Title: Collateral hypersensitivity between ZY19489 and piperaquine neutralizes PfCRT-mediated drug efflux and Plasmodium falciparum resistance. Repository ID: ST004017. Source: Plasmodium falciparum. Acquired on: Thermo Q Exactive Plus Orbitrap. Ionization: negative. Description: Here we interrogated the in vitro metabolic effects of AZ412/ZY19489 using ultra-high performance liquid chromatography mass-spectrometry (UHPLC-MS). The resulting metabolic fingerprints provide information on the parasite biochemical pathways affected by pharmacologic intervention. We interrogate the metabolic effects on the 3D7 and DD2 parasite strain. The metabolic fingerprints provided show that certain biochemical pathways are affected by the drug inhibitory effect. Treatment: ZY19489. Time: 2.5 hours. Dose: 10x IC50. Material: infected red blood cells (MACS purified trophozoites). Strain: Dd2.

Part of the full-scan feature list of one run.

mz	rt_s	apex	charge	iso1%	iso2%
353.209	1159	1.0e5	-	-	-
521.360	1159	9.9e4	-	-	-
332.183	1159	9.7e4	-	-	-
291.208	1159	7.5e4	-	-	-
420.276	1159	7.1e4	-	-	-
284.151	1159	6.8e4	-	-	-
275.187	1160	1.2e5	-	-	-
493.365	1160	7.1e4	-	-	-
890.160	1160	7.1e4	-	-	-
382.297	1160	7.0e4	-	-	-
399.251	1160	3.4e5	1	22	-
688.951	1160	1.5e5	-	-	-
302.190	1160	1.2e5	-	-	-
269.140	1160	1.1e5	-	-	-
578.418	1160	9.4e4	-	-	-
471.344	1160	9.1e4	-	-	-
406.243	1160	7.9e4	-	-	-
402.250	1160	7.7e4	-	-	-
353.281	1161	4.4e5	1	23	-
323.234	1161	3.9e5	1	20	-
394.224	1161	2.6e5	-	-	-
320.200	1161	2.0e5	-	-	-
799.226	1161	1.8e5	2	60	-
525.391	1161	1.5e5	-	-	-
537.391	1161	1.3e5	-	-	-
509.396	1161	1.3e5	-	-	-
388.227	1161	1.1e5	-	-	-
375.206	1161	1.1e5	-	-	-
422.364	1161	9.9e4	-	-	-
499.412	1161	7.7e4	-	-	-
460.030	1161	4.2e5	-	-	-
391.978	1161	3.1e5	-	-	-
316.250	1161	2.6e5	-	-	-
336.303	1161	2.5e5	-	-	-
376.235	1161	2.4e5	-	-	-
382.308	1161	1.8e5	-	-	-
352.190	1161	1.7e5	-	-	-
435.985	1161	1.2e5	-	-	-
446.014	1161	1.2e5	-	-	-
791.716	1161	7.8e4	2	127	-
322.197	1161	6.8e4	-	-	-
279.172	1161	6.8e4	-	-	-
339.302	1162	5.1e5	1	22	-
314.234	1162	4.6e5	1	19	-
288.218	1162	2.8e5	-	-	-
459.033	1162	1.1e5	-	-	-
390.212	1162	9.4e4	-	-	-
582.486	1162	9.3e4	-	-	-
539.407	1162	7.5e4	-	-	-
444.054	1163	9.9e4	-	-	-
481.402	1163	8.5e4	-	-	-
370.188	1163	7.4e4	-	-	-
357.240	1163	6.4e5	1	18	-
279.208	1163	3.8e5	1	17	-
362.217	1163	2.6e5	-	-	-
283.203	1163	1.5e5	-	-	-
393.975	1163	1.3e5	-	-	-
343.225	1163	1.3e5	-	-	-
320.187	1163	1.3e5	-	-	-
372.220	1163	1.2e5	-	-	-
304.156	1163	1.0e5	-	-	-
595.397	1163	8.8e4	-	-	-
636.497	1163	8.3e4	-	-	-
265.145	1163	8.2e4	-	-	-
591.402	1163	7.7e4	-	-	-
329.153	1163	7.0e4	-	-	-
620.429	1163	6.8e4	-	-	-
355.225	1164	6.3e5	1	20	-
402.212	1164	6.1e5	1	15	-
286.203	1164	6.1e5	1	17	-
331.180	1164	5.7e5	-	-	-
311.975	1164	4.4e5	-	-	-
385.308	1164	3.7e5	1	19	-
372.240	1164	3.2e5	-	-	-
401.215	1164	3.0e5	-	-	-
251.177	1164	2.8e5	-	-	-
315.193	1164	2.8e5	-	-	-
381.240	1164	2.4e5	-	-	-
285.219	1164	2.3e5	-	-	-
318.229	1164	1.8e5	-	-	-
351.229	1164	1.8e5	-	-	-
798.724	1164	1.7e5	-	-	-
333.177	1164	1.7e5	-	-	-
337.214	1164	1.5e5	-	-	-
592.397	1164	1.5e5	-	-	-
427.354	1164	1.4e5	-	-	-
377.245	1164	1.3e5	-	-	-
348.195	1164	1.2e5	-	-	-
378.193	1164	1.1e5	-	-	-
361.221	1164	1.1e5	-	-	-
424.355	1164	1.1e5	-	-	-
331.232	1164	1.0e5	-	-	-
346.180	1164	9.6e4	-	-	-
266.164	1164	9.1e4	-	-	-
358.199	1164	8.8e4	-	-	-
323.271	1164	8.7e4	-	-	-
336.177	1164	8.0e4	-	-	-
333.255	1164	7.9e4	-	-	-
484.376	1164	7.8e4	-	-	-
553.386	1164	7.5e4	-	-	-
581.418	1164	7.5e4	-	-	-
593.382	1164	7.4e4	-	-	-
594.412	1164	7.3e4	-	-	-
552.402	1164	7.3e4	-	-	-
280.228	1164	7.2e4	-	-	-
457.402	1164	2.6e5	1	25	-
309.171	1164	1.8e5	-	-	-
467.350	1164	8.9e4	-	-	-
415.231	1164	8.2e4	-	-	-
349.190	1164	7.7e4	-	-	-
366.229	1165	6.1e5	1	25	-
258.208	1165	1.9e5	-	-	-
346.203	1165	1.6e5	-	-	-
606.413	1165	9.8e4	-	-	-
473.396	1165	8.8e4	-	-	-
321.255	1165	8.7e4	-	-	-
395.365	1165	8.3e4	-	-	-
372.251	1166	4.2e5	1	22	12
313.250	1166	3.9e5	1	16	-
313.214	1166	3.4e5	1	17	-
345.196	1166	2.0e5	-	-	-
360.259	1166	9.2e4	-	-	-
652.601	1166	9.0e4	-	-	-
375.243	1166	8.8e4	-	-	-
414.287	1166	7.2e4	-	-	-
283.156	1166	7.2e4	-	-	-
358.260	1166	7.1e4	-	-	-
409.235	1166	6.9e4	-	-	-
622.517	1167	1.7e5	1	41	-
351.224	1167	9.8e4	-	-	-
645.461	1167	9.2e4	-	-	-
364.261	1167	9.1e4	-	-	-
295.156	1167	7.1e4	-	-	-
423.323	1167	4.3e5	1	22	-
349.227	1167	3.4e5	-	-	-
418.316	1167	3.2e5	1	23	-
373.312	1167	2.3e5	-	-	-
337.209	1167	8.8e4	-	-	-
279.161	1167	7.9e4	-	-	-
345.219	1167	7.0e4	-	-	-
702.519	1168	3.5e5	1	45	-
315.265	1168	3.3e5	-	-	-
311.235	1168	2.5e5	-	-	-
413.339	1168	1.9e5	-	-	-
334.203	1168	1.8e5	-	-	-
661.565	1168	1.2e5	-	-	-
482.282	1168	1.1e5	-	-	-
481.285	1168	8.6e4	-	-	-
334.186	1168	8.0e4	-	-	-
375.206	1168	7.5e4	-	-	-
373.263	1168	4.3e5	1	22	33
428.313	1168	3.2e5	1	24	-
459.270	1168	2.9e5	1	26	-
697.540	1168	2.3e5	1	46	-
659.476	1168	2.0e5	1	36	-
394.294	1168	1.7e5	-	-	-
458.274	1168	1.7e5	-	-	-
319.216	1168	1.3e5	-	-	-
426.323	1168	1.3e5	-	-	-
455.386	1168	1.1e5	-	-	-
400.282	1168	9.9e4	-	-	-
575.418	1168	9.7e4	-	-	-
310.239	1168	9.7e4	-	-	-
251.129	1168	8.5e4	-	-	-
423.360	1168	7.9e4	-	-	-
438.250	1168	7.6e4	-	-	-
411.262	1169	3.5e5	-	-	-
332.271	1169	1.9e5	-	-	-
268.228	1169	1.6e5	-	-	-
401.266	1169	1.2e5	-	-	-
593.418	1169	1.1e5	-	-	-
337.287	1169	1.1e5	-	-	-
642.366	1169	1.0e5	-	-	-
313.166	1169	9.8e4	-	-	-
435.250	1169	8.3e4	-	-	-
481.365	1169	8.3e4	-	-	-
636.460	1169	2.2e5	-	-	-
277.145	1169	2.0e5	-	-	-
623.440	1169	1.8e5	-	-	-
448.327	1169	1.6e5	-	-	-
404.245	1169	1.4e5	-	-	-
467.230	1169	1.0e5	-	-	-
762.471	1169	9.0e4	-	-	-
625.435	1169	8.9e4	-	-	-
369.247	1169	8.6e4	-	-	-
345.154	1169	7.7e4	-	-	-
580.434	1169	7.6e4	-	-	-
365.209	1169	6.7e4	-	-	-
595.506	1170	2.7e5	1	42	-
346.239	1170	2.5e5	-	-	-
690.366	1170	2.1e5	1	46	-
580.397	1170	1.3e5	-	-	-
559.376	1170	1.3e5	-	-	-
400.290	1170	9.5e4	-	-	-
447.330	1170	9.2e4	-	-	-
539.407	1170	8.3e4	-	-	-
329.198	1170	7.2e4	-	-	-
377.258	1170	7.2e4	-	-	-
726.496	1171	6.6e5	1	50	16
582.486	1171	2.3e5	1	33	-
509.360	1171	2.3e5	1	36	-
332.183	1171	1.9e5	-	-	-
322.275	1171	1.6e5	-	-	-
552.402	1171	1.6e5	-	-	-
501.250	1171	1.4e5	-	-	-
546.355	1171	1.3e5	-	-	-
353.198	1171	1.1e5	-	-	-
345.203	1171	8.0e4	-	-	-
377.209	1171	7.8e4	-	-	-
494.970	1171	4.9e5	-	-	-
329.209	1171	4.7e5	1	14	-
318.172	1171	3.7e5	1	23	-
293.187	1171	3.5e5	-	-	-
640.350	1171	2.1e5	1	39	-
330.193	1171	1.8e5	-	-	-
496.339	1171	1.4e5	-	-	-
517.225	1171	1.3e5	-	-	-
293.224	1171	9.1e4	-	-	-
511.174	1171	8.1e4	-	-	-
464.303	1171	7.8e4	-	-	-
319.203	1171	7.4e4	-	-	-
316.250	1172	5.9e5	1	18	-
409.271	1172	4.0e5	1	28	-
333.219	1172	2.1e5	-	-	-
416.277	1172	1.8e5	-	-	-
256.228	1172	1.2e5	-	-	-
368.292	1172	1.1e5	-	-	-
406.224	1172	2.0e5	-	-	-
951.258	1172	1.4e5	1	50	-
738.948	1172	1.3e5	-	-	-
263.213	1172	1.3e5	-	-	-
368.970	1172	1.0e5	-	-	-
391.225	1172	9.0e4	-	-	-
620.429	1172	8.6e4	-	-	-
456.259	1172	8.3e4	-	-	-
313.222	1172	8.1e4	-	-	-
421.235	1172	7.2e4	-	-	-
306.208	1173	4.4e5	1	20	-
302.234	1173	3.6e5	-	-	-
250.145	1173	3.6e5	1	15	-
439.355	1173	3.5e5	1	30	-
265.193	1173	3.2e5	-	-	-
630.366	1173	3.1e5	1	42	-
753.257	1173	2.5e5	1	42	-
382.224	1173	2.2e5	-	-	-
283.239	1173	1.7e5	-	-	-
276.197	1173	1.6e5	-	-	-
379.224	1173	1.4e5	-	-	-
499.376	1173	1.3e5	-	-	-
302.190	1173	1.2e5	-	-	-
279.172	1173	1.1e5	-	-	-
424.235	1173	1.1e5	-	-	-
479.386	1173	9.7e4	-	-	-
420.222	1173	9.5e4	-	-	-
361.214	1173	9.0e4	-	-	-
509.396	1173	7.7e4	-	-	-
403.297	1173	7.6e4	-	-	-
322.185	1173	3.6e5	-	-	-
395.328	1173	2.6e5	1	27	-
321.189	1173	1.8e5	-	-	-
294.219	1173	1.8e5	-	-	-
346.224	1173	1.6e5	-	-	-
480.344	1173	1.3e5	-	-	-
405.253	1173	9.4e4	-	-	-
483.380	1173	7.9e4	-	-	-
386.211	1173	7.3e4	-	-	-
317.224	1174	1.4e5	-	-	-
403.190	1174	1.2e5	-	-	-
360.240	1175	6.2e5	1	21	-
288.218	1175	4.3e5	1	18	-
364.214	1175	3.8e5	1	26	-
363.230	1175	2.6e5	1	26	-
309.171	1175	1.4e5	-	-	-
482.397	1175	9.6e4	-	-	-
656.381	1175	8.2e4	-	-	-
298.164	1175	7.5e4	-	-	-
348.201	1175	6.9e4	-	-	-
449.151	1175	5.4e5	1	20	-
325.250	1175	5.2e5	1	21	-
391.274	1175	4.3e5	1	21	30
378.229	1175	3.4e5	1	21	-
250.181	1175	2.1e5	-	-	-
301.206	1175	1.6e5	-	-	-
418.293	1175	1.1e5	-	-	-
317.201	1175	1.1e5	-	-	-
420.240	1175	1.0e5	-	-	-
356.200	1175	9.8e4	-	-	-
407.269	1175	8.4e4	-	-	-
443.313	1175	7.9e4	-	-	-
537.391	1175	7.5e4	-	-	-
418.261	1175	7.4e4	-	-	-
346.260	1176	3.0e5	-	-	-
740.512	1176	2.4e5	1	46	-
362.217	1176	1.9e5	-	-	-
349.214	1176	1.7e5	-	-	-
326.295	1176	1.5e5	-	-	-
282.227	1176	1.1e5	-	-	-
406.243	1176	1.0e5	-	-	-
412.235	1176	9.8e4	-	-	-
381.313	1176	7.8e4	-	-	-
357.248	1176	7.6e4	-	-	-
539.407	1176	7.3e4	-	-	-
269.176	1176	7.2e4	-	-	-
596.500	1176	7.0e4	-	-	-
461.267	1176	7.0e4	-	-	-
592.543	1176	2.7e5	1	42	-
431.335	1176	1.8e5	-	-	-
367.304	1176	1.7e5	-	-	-
608.538	1176	1.1e5	-	-	-
426.298	1176	6.8e4	-	-	-
408.310	1177	3.7e5	1	25	-
647.538	1177	2.6e5	1	35	-
625.517	1177	2.2e5	1	40	-
684.616	1177	2.0e5	1	50	-
663.471	1177	1.4e5	-	-	-
607.506	1177	1.2e5	-	-	-
433.334	1177	9.3e4	-	-	-
627.533	1177	9.3e4	-	-	-
555.475	1177	9.2e4	-	-	-
656.486	1177	7.8e4	-	-	-
633.497	1177	7.1e4	-	-	-
723.565	1177	3.4e5	1	39	-
430.256	1177	3.4e5	1	21	-
609.522	1177	2.6e5	1	43	-
668.486	1177	2.6e5	1	45	-
422.295	1177	2.3e5	-	-	-
688.491	1177	1.8e5	1	49	-
721.550	1177	1.8e5	1	46	-
624.460	1177	1.4e5	-	-	-
583.506	1177	1.4e5	-	-	-
362.284	1177	1.3e5	-	-	-
648.460	1177	1.2e5	-	-	-
664.455	1177	1.2e5	-	-	-
675.603	1177	1.2e5	-	-	-
694.575	1177	1.1e5	-	-	-
718.503	1177	1.1e5	-	-	-
431.273	1177	9.1e4	-	-	-
781.466	1177	9.1e4	-	-	-
429.278	1177	8.8e4	-	-	-
526.495	1177	8.5e4	-	-	-
372.312	1177	8.2e4	-	-	-
662.476	1177	7.8e4	-	-	-
501.277	1178	3.5e5	-	-	-
500.281	1178	2.7e5	-	-	-
386.328	1178	2.6e5	-	-	-
576.402	1178	2.5e5	-	-	-
649.554	1178	2.0e5	-	-	-
716.535	1178	1.9e5	-	-	-
716.557	1178	1.7e5	-	-	-
545.283	1178	1.6e5	-	-	-
465.237	1178	1.1e5	-	-	-
487.301	1178	1.0e5	-	-	-
499.284	1178	1.0e5	-	-	-
678.471	1178	9.3e4	-	-	-
565.207	1178	9.1e4	-	-	-
709.513	1178	8.5e4	-	-	-
485.433	1178	7.9e4	-	-	-
596.428	1178	7.5e4	-	-	-
680.486	1178	7.1e4	-	-	-
716.486	1178	6.6e5	1	44	-
357.277	1178	6.3e5	1	20	-
344.224	1178	5.6e5	1	27	-
667.502	1178	4.6e5	1	38	-
666.471	1178	4.3e5	1	39	-
652.492	1178	3.0e5	1	37	-
471.292	1178	2.8e5	-	-	-
403.237	1178	2.7e5	-	-	-
690.507	1178	2.5e5	-	-	-
757.511	1178	2.3e5	1	50	-
637.454	1178	1.8e5	-	-	-
719.534	1178	1.6e5	-	-	-
611.538	1178	1.5e5	-	-	-
544.287	1178	1.4e5	-	-	-
665.523	1178	1.3e5	-	-	-
665.486	1178	1.2e5	-	-	-
593.527	1178	1.1e5	-	-	-
739.560	1178	9.6e4	-	-	-
692.486	1178	9.1e4	-	-	-
663.507	1178	9.0e4	-	-	-
681.518	1178	9.0e4	-	-	-
707.496	1178	7.9e4	-	-	-
467.186	1178	7.6e4	-	-	-
772.549	1178	7.3e4	-	-	-
422.274	1178	6.9e4	-	-	-
398.210	1179	4.9e5	1	22	31
703.539	1179	4.4e5	1	50	-
449.264	1179	4.1e5	1	27	-
338.234	1179	3.6e5	1	19	-
336.291	1179	2.9e5	-	-	-
568.433	1179	1.9e5	-	-	-
636.460	1179	1.7e5	-	-	-
543.224	1179	1.4e5	-	-	-
264.132	1179	1.3e5	-	-	-
527.480	1179	1.3e5	-	-	-
634.481	1179	1.3e5	-	-	-
675.533	1179	1.1e5	-	-	-
425.230	1179	1.1e5	-	-	-
680.596	1179	1.0e5	-	-	-
377.208	1179	9.8e4	-	-	-
386.192	1179	6.9e4	-	-	-
